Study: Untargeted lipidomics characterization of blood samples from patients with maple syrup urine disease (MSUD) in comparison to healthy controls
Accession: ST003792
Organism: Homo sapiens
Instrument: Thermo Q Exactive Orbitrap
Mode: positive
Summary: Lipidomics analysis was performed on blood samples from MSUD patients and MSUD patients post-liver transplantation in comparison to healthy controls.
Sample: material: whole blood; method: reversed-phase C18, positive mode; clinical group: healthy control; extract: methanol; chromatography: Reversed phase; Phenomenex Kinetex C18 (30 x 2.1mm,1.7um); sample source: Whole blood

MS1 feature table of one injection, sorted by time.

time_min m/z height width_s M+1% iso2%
0.09 166.1230 8.4e3 7 - -
0.10 293.2111 8.6e3 7 - -
0.10 180.1386 8.5e3 6 - -
0.12 179.1546 6.5e3 5 - -
0.13 265.2165 8.3e3 3 - -
0.13 387.1808 7.8e3 4 - -
0.14 268.1755 8.0e3 6 - -
0.14 444.4054 8.0e3 3 - -
0.14 242.0895 7.8e3 5 - -
0.14 295.1906 7.6e3 2 - -
0.14 703.5750 7.2e3 4 - -
0.14 399.2512 6.9e3 3 - -
0.15 516.2093 8.4e3 5 - -
0.24 424.9666 3.2e5 7 - -
0.24 231.9390 3.1e5 7 - -
0.24 205.0976 2.7e5 5 - -
0.24 164.9305 1.9e5 5 - -
0.24 130.0867 1.7e5 5 - -
0.26 448.8120 4.0e5 5 - -
0.26 226.0245 3.8e5 4 - -
0.26 174.8962 3.6e5 10 - -
0.26 216.0150 3.2e5 6 - -
0.26 168.9492 3.0e5 5 - -
0.26 277.1052 2.6e5 8 - -
0.26 198.8762 2.3e5 7 - -
0.26 231.9888 2.1e5 7 - -
0.26 158.9223 2.0e5 7 - -
0.26 195.9776 1.8e5 6 - -
0.26 424.9320 1.7e5 6 - -
0.26 364.8603 1.5e5 10 - -
0.28 191.9826 4.0e5 5 - -
0.28 296.8714 3.9e5 5 - -
0.28 540.8833 3.8e5 6 - -
0.28 736.8370 3.7e5 5 - -
0.28 362.9048 3.7e5 5 - -
0.28 608.9152 3.6e5 5 - -
0.28 494.9647 3.4e5 5 - -
0.28 242.9620 3.1e5 5 - -
0.28 542.8851 3.1e5 5 - -
0.28 210.8730 3.0e5 7 - -
